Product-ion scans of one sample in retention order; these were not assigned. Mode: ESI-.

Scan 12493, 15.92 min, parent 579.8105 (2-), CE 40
612.7971 | 13
579.8106 | 30
560.3141 | 9
559.8142 | 100
506.8309 | 19
401.8734 | 3
400.8676 | 70
312.9144 | 5
304.2870 | 3
294.9034 | 40
226.9166 | 8
206.9508 | 3
188.9392 | 43

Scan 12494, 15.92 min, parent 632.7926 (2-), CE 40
824.7277 | 3
718.7621 | 6
632.7889 | 15
613.2960 | 9
612.9122 | 2
612.7963 | 95
612.6816 | 4
559.8159 | 8
506.8319 | 36
401.8713 | 5
400.9285 | 2
400.8677 | 100
312.9141 | 7
294.9032 | 48
231.4661 | 2
206.9495 | 7
188.9391 | 51

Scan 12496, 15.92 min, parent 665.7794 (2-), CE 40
930.6851 | 1
824.7264 | 2
718.7622 | 7
665.7782 | 100
613.8049 | 1
612.7955 | 17
559.8149 | 5
506.8318 | 21
401.8720 | 2
400.9284 | 2
400.8678 | 49
312.9147 | 4
294.9036 | 24
294.8654 | 1
206.9499 | 3
188.9393 | 29
166.4399 | 1
162.9599 | 1

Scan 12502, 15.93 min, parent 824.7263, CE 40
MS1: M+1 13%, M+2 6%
824.7195 | 22
637.1241 | 15
612.7888 | 15
406.1105 | 18
400.8675 | 66
344.3117 | 17
304.2941 | 35
304.2596 | 21
294.9046 | 72
233.7618 | 16
227.2473 | 100
188.9386 | 63

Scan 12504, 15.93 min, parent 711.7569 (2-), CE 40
834.6766 | 3
733.7535 | 6
711.7572 | 100
703.7464 | 2
697.4210 | 2
692.2663 | 11
691.7608 | 84
670.7545 | 2
658.7731 | 6
638.7848 | 3
585.7919 | 2
400.8685 | 2
294.9043 | 3
231.8668 | 4
193.9502 | 2
188.9390 | 4
133.0707 | 2

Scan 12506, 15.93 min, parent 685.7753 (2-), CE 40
930.6927 | 2
824.7211 | 6
718.7596 | 10
685.7751 | 50
666.2775 | 13
665.7792 | 100
665.4381 | 5
632.7914 | 3
613.3029 | 2
612.7968 | 33
559.8137 | 21
506.8324 | 27
401.8714 | 2
400.9291 | 2
400.8675 | 62
312.9142 | 5
294.9389 | 2
294.9036 | 27
206.9499 | 4
188.9392 | 33

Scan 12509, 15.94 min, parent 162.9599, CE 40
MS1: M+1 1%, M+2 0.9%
162.9601 | 16
140.9780 | 18
122.9674 | 88
56.9955 | 100

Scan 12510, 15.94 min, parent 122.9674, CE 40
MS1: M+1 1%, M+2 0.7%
122.9674 | 12
82.9747 | 5
59.9850 | 33
56.9955 | 100

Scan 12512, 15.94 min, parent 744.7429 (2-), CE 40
1445.4553 | 1
809.7197 | 1
776.7057 | 1
744.7426 | 100
638.7805 | 1
600.0375 | 1
573.0646 | 1
510.4115 | 1
400.8638 | 1
294.9013 | 1
231.1929 | 1
231.1712 | 1
200.0315 | 1
188.9382 | 1
186.1971 | 1
186.1773 | 2

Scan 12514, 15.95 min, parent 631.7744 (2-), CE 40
631.7742 | 100
611.7764 | 82
447.1504 | 7
434.4733 | 6
400.8687 | 9
382.7026 | 7
344.9513 | 7
287.1479 | 6
232.9285 | 13
227.6516 | 6
188.9392 | 7
91.4164 | 7

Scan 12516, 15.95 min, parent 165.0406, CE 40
165.0406 | 18
149.0093 | 100
142.9824 | 3
140.9778 | 2
124.9718 | 9
122.9676 | 7
121.0294 | 43
93.0011 | 3
91.0219 | 4
79.9572 | 4
74.9906 | 9
59.0136 | 6
56.9955 | 23

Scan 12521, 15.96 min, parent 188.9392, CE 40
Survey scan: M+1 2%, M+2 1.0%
188.9392 | 100
162.9603 | 4
114.9648 | 2
82.9750 | 3
59.9850 | 16
56.9955 | 75

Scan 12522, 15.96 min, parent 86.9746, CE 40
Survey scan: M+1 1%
78.9589 | 100

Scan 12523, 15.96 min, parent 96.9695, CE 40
96.9695 | 15
78.9589 | 100
56.9955 | 64

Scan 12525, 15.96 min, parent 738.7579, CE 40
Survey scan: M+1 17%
400.8649 | 29
344.3448 | 21
304.3018 | 32
304.2650 | 53
294.9037 | 34
188.9398 | 100
160.9290 | 19
64.0348 | 18
56.9954 | 17

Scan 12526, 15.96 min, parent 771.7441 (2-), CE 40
1135.1171 | 1
1036.6632 | 2
930.6804 | 3
824.7231 | 4
771.7419 | 100
718.7610 | 9
666.2802 | 2
665.7786 | 17
613.3000 | 4
612.7963 | 37
612.6801 | 1
559.8127 | 10
506.8311 | 15
400.8673 | 32
312.9147 | 2
304.2794 | 2
294.9029 | 14
227.8553 | 2
227.8286 | 1
206.9496 | 2
192.9462 | 1
188.9390 | 19

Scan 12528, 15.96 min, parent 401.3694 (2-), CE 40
312.9139 | 8
295.9068 | 3
294.9033 | 44
206.9497 | 11
189.9426 | 5
188.9392 | 100
162.9599 | 3
56.9955 | 5

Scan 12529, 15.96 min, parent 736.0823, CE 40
464.8826 | 94
334.1092 | 89
234.3916 | 89
132.7722 | 100
85.0187 | 82
67.8329 | 86
52.7628 | 81

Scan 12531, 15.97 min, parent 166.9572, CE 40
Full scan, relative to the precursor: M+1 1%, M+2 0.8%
166.9575 | 5
140.9780 | 21
122.9674 | 100
96.9883 | 2
68.9956 | 37
60.9929 | 27
59.9850 | 3
56.9955 | 18

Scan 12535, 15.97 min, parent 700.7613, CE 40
492.1552 | 30
417.8039 | 34
304.2870 | 42
229.1035 | 100
188.9394 | 33
95.9920 | 31
70.9963 | 27
69.9948 | 26
63.9435 | 24

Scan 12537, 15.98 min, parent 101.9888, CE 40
84.0448 | 5
75.9101 | 4
73.0295 | 27
61.9961 | 19
61.9882 | 100
56.9955 | 44

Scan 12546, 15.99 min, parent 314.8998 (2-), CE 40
530.5602 | 3
400.8680 | 26
319.9111 | 3
309.0850 | 3
304.2690 | 5
296.9075 | 5
294.9041 | 20
228.9312 | 18
227.3306 | 14
206.9491 | 11
190.9433 | 8
188.9391 | 100
162.9594 | 3
146.7261 | 3
116.5066 | 3
78.9588 | 3
69.3181 | 3
58.7204 | 3
56.9955 | 15
54.1078 | 3

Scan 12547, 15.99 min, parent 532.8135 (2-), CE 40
716.9348 | 6
564.9330 | 6
532.8140 | 100
361.5781 | 6
304.2724 | 15
294.9027 | 8
241.4609 | 5
227.3701 | 10
227.3429 | 19
198.1391 | 6
188.9386 | 18
167.0824 | 5
76.9797 | 17

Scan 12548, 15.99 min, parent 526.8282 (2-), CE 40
769.1393 | 5
757.5264 | 6
732.4874 | 5
612.7955 | 7
612.2814 | 5
526.8281 | 18
507.3405 | 9
506.8319 | 84
400.8677 | 100
395.2872 | 5
312.9146 | 11
304.2767 | 15
294.9034 | 64
214.6413 | 5
206.9510 | 12
196.8167 | 5
188.9394 | 74
122.4770 | 4
80.8999 | 5
76.3775 | 4

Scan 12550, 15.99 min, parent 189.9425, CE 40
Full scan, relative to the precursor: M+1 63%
189.9426 | 100
163.9641 | 3
150.0169 | 5
60.9884 | 8
59.9850 | 8
56.9955 | 93

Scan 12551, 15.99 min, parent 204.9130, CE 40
204.9132 | 100
178.9341 | 2
164.9634 | 2
162.9596 | 5
133.0659 | 3
114.9643 | 2
99.0426 | 2
99.0060 | 6
82.9748 | 2
72.9699 | 8
69.0904 | 2
59.9850 | 21
59.0136 | 45
56.9955 | 81

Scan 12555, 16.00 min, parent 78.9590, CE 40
78.9590 | 100
78.9189 | 1

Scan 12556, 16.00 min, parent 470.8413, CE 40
470.8411 | 100
452.8325 | 10
304.2867 | 5
297.8979 | 4
232.1729 | 10
135.1755 | 4
117.0821 | 4
100.9739 | 4
76.9795 | 6

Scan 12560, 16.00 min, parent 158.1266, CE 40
158.1266 | 100
117.9283 | 3
115.0759 | 3
106.0402 | 2
97.0658 | 3
80.9632 | 10
79.9632 | 3
78.9589 | 82

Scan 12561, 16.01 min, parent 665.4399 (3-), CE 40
1036.6532 | 3
930.6927 | 8
824.7280 | 13
718.7613 | 23
665.4400 | 55
612.9130 | 2
612.7969 | 54
559.8144 | 32
506.8316 | 52
400.8677 | 100
312.9146 | 7
304.2713 | 3
294.9033 | 36
206.9500 | 5
188.9391 | 38
166.4381 | 2

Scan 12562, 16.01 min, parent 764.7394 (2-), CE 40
1122.8522 | 2
985.1944 | 2
940.6700 | 3
822.3664 | 2
809.7092 | 3
791.4301 | 2
764.7391 | 100
750.0787 | 2
745.2509 | 9
744.7419 | 69
711.7603 | 6
692.2460 | 2
400.8711 | 2
377.3801 | 2
352.3574 | 2
236.7333 | 2
221.9094 | 2
188.9384 | 3
111.0564 | 2

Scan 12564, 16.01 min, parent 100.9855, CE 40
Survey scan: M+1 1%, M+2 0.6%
78.0338 | 3
60.9929 | 41
56.9955 | 100

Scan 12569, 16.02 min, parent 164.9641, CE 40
164.9645 | 3
149.0094 | 100
142.9826 | 6
140.9778 | 3
124.9717 | 13
122.9674 | 9
121.0293 | 20
93.0013 | 3
91.0220 | 4
74.9906 | 8
59.0135 | 7
56.9955 | 29

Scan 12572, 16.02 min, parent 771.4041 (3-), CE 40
2241.9829 | 2
1135.1062 | 2
1036.6572 | 6
930.6986 | 10
824.7249 | 14
780.7492 | 3
771.4038 | 100
758.7418 | 3
718.7619 | 43
670.7505 | 2
665.7792 | 88
612.9130 | 3
612.7968 | 100
612.6796 | 2
559.8142 | 11
506.8317 | 32
400.8678 | 71
312.9146 | 5
294.9031 | 27
206.9495 | 3
192.9276 | 3
188.9393 | 29

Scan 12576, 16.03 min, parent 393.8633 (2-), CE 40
715.8909 | 3
619.1385 | 3
571.5091 | 3
517.2516 | 3
415.8612 | 3
393.8638 | 25
374.3685 | 8
373.8673 | 100
316.0070 | 3
304.2992 | 3
304.2648 | 4
228.0632 | 9
188.9391 | 22
155.6677 | 3
153.5765 | 2
148.8321 | 2
94.0066 | 3
90.1900 | 2
78.9588 | 12
76.9797 | 36
59.3140 | 2
56.9953 | 6

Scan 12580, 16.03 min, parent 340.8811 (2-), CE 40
370.8732 | 6
340.8817 | 11
321.3896 | 4
320.8852 | 100
314.8820 | 7
304.2660 | 6
232.1962 | 3
227.2989 | 14
188.9396 | 14
140.6850 | 2
95.8882 | 3
78.9589 | 17
76.9798 | 36
53.9536 | 2

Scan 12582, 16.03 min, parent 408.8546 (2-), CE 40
760.5023 | 4
635.8431 | 5
462.0845 | 5
443.4662 | 5
416.8427 | 30
400.8683 | 35
310.8770 | 9
304.2917 | 5
294.9027 | 34
228.8953 | 12
212.2456 | 4
206.9494 | 7
204.9129 | 14
198.5754 | 4
198.4232 | 5
188.9392 | 100
188.3376 | 4
162.9598 | 5
134.3380 | 4
118.6487 | 4
57.5445 | 4

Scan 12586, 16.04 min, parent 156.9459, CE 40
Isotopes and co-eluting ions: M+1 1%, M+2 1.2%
156.9459 | 90
78.9589 | 100

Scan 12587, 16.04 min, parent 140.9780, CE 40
122.9674 | 38
82.1360 | 44
72.3164 | 35
63.4230 | 39
56.9954 | 100

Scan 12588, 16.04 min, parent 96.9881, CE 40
78.9589 | 100
56.9955 | 79

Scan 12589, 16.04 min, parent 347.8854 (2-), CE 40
506.8313 | 3
400.8677 | 24
347.8851 | 5
312.9147 | 5
304.2904 | 3
295.9066 | 2
294.9031 | 41
227.9630 | 4
227.9361 | 3
206.9496 | 9
188.9393 | 100
162.9601 | 4
56.9984 | 2
56.9956 | 15

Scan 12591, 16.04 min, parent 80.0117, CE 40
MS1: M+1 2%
71.4372 | 100

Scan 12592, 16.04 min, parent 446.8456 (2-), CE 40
611.3882 | 4
577.2270 | 4
446.8473 | 24
427.3501 | 9
426.9160 | 4
426.8495 | 100
420.8414 | 5
402.8337 | 6
374.2509 | 3
364.8795 | 5
337.1818 | 3
294.9039 | 5
276.8648 | 4
259.6323 | 3
233.3437 | 6
188.9393 | 27
160.9715 | 3
146.3542 | 3
133.4431 | 3
111.6754 | 3
78.9588 | 8
76.9797 | 33

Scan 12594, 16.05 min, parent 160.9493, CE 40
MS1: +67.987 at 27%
121.0294 | 5
116.9594 | 16
116.9283 | 3
101.0242 | 3
85.0295 | 3
72.9696 | 52
71.0140 | 3
60.9929 | 100

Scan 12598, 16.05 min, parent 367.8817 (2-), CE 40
506.8308 | 4
401.8670 | 2
400.8675 | 32
400.8123 | 3
367.8798 | 4
347.8854 | 11
334.8963 | 17
312.9119 | 5
294.9032 | 45
294.8654 | 2
228.9311 | 6
206.9501 | 9
189.9410 | 2
188.9392 | 100
162.9598 | 4
56.9956 | 12

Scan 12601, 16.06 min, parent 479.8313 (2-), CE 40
479.8318 | 100
426.8532 | 4
400.8690 | 4
355.8921 | 3
304.2773 | 6
300.6051 | 3
294.9035 | 7
289.0772 | 3
229.3200 | 11
206.9487 | 4
188.9394 | 24
116.7405 | 3
96.6888 | 3
86.4583 | 3
76.9796 | 21
67.6553 | 3

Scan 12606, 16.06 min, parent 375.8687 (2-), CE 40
556.5853 | 4
516.6171 | 4
515.4205 | 4
496.5727 | 4
416.8430 | 10
400.8684 | 24
375.8736 | 4
355.8742 | 9
350.8706 | 4
347.8868 | 8
334.8955 | 10
312.9137 | 9
310.8780 | 8
305.1113 | 4
294.9034 | 43
206.9497 | 10
204.9133 | 10
189.9411 | 4
188.9392 | 100
98.9433 | 3
95.5344 | 4
56.9954 | 12

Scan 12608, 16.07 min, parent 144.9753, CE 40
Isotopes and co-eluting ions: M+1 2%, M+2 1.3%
116.6184 | 12
100.9853 | 16
72.5529 | 14
63.3693 | 11
56.9954 | 100
56.5716 | 16
53.9829 | 13
50.2676 | 14

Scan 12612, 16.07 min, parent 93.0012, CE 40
93.0012 | 36
76.9875 | 53
74.9907 | 100
73.0115 | 51
65.0395 | 24

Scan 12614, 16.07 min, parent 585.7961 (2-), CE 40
838.7841 | 4
585.7972 | 100
305.8769 | 4
294.9028 | 5
271.0318 | 4
196.5303 | 4
188.9390 | 10
166.6633 | 4
137.0913 | 4
127.2953 | 4

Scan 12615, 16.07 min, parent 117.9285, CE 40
117.9285 | 100
113.0850 | 1
100.9258 | 22
74.0248 | 1

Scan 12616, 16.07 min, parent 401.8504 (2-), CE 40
783.8945 | 4
426.8230 | 4
404.8653 | 5
381.8548 | 26
373.8669 | 30
313.9180 | 5
304.2755 | 9
295.9064 | 41
294.9027 | 29
228.0148 | 9
227.9884 | 8
206.9492 | 11
204.9124 | 4
190.9418 | 5
189.9424 | 61
188.9393 | 100
162.9593 | 5
102.5691 | 4
78.9590 | 10
76.9798 | 25
61.5861 | 4
56.9955 | 10

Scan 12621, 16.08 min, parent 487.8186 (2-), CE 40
791.3053 | 7
773.8987 | 6
487.8200 | 100
434.8378 | 8
403.8767 | 7
294.9061 | 7
231.7007 | 11
204.9146 | 8
188.9386 | 32
161.7000 | 6
106.4633 | 5
76.9797 | 31

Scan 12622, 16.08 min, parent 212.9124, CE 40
212.9125 | 21
78.9589 | 100

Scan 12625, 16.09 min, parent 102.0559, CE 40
102.0560 | 69
84.0458 | 5
73.0294 | 22
72.0447 | 4
61.9961 | 18
61.9881 | 100
56.9955 | 35

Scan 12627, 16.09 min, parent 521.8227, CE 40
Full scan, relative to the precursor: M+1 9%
479.8312 | 73
395.2346 | 39
354.8917 | 49
304.2728 | 51
230.1311 | 100
77.9354 | 36
76.9797 | 39
58.8978 | 37

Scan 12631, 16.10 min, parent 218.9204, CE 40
78.9589 | 100
76.9797 | 7

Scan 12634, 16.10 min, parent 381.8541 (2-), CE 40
381.8542 | 98
232.1107 | 22
188.9392 | 57
182.7542 | 13
117.2399 | 13
98.9395 | 15
78.9588 | 51
76.9796 | 100
56.9955 | 26

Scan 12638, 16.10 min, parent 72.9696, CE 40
72.9697 | 74
71.0137 | 100

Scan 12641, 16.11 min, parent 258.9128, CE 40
258.9128 | 89
78.9588 | 9
76.9797 | 100

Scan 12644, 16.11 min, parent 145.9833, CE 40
128.0349 | 26
102.0558 | 38
83.0010 | 39
61.9882 | 100
56.9956 | 68

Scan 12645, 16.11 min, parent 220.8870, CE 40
220.8869 | 100
206.1266 | 2
137.0241 | 13
114.9649 | 2
99.0811 | 2
93.0343 | 16
82.9747 | 2
80.9629 | 2
78.9587 | 3
72.9696 | 27
60.9928 | 2
59.9850 | 26
56.9955 | 71

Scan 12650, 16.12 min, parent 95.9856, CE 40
78.9589 | 67
77.9695 | 100
76.9703 | 3
56.9955 | 6
54.9883 | 2

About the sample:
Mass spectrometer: Thermo Q Exactive HF-X Orbitrap
Run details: method: data-dependent MS/MS, negative mode; run type: pooled QC; chromatography: HILIC; SeQuant ZIC- pHILIC (150 x 2.1mm,5um); material: Brain
Title: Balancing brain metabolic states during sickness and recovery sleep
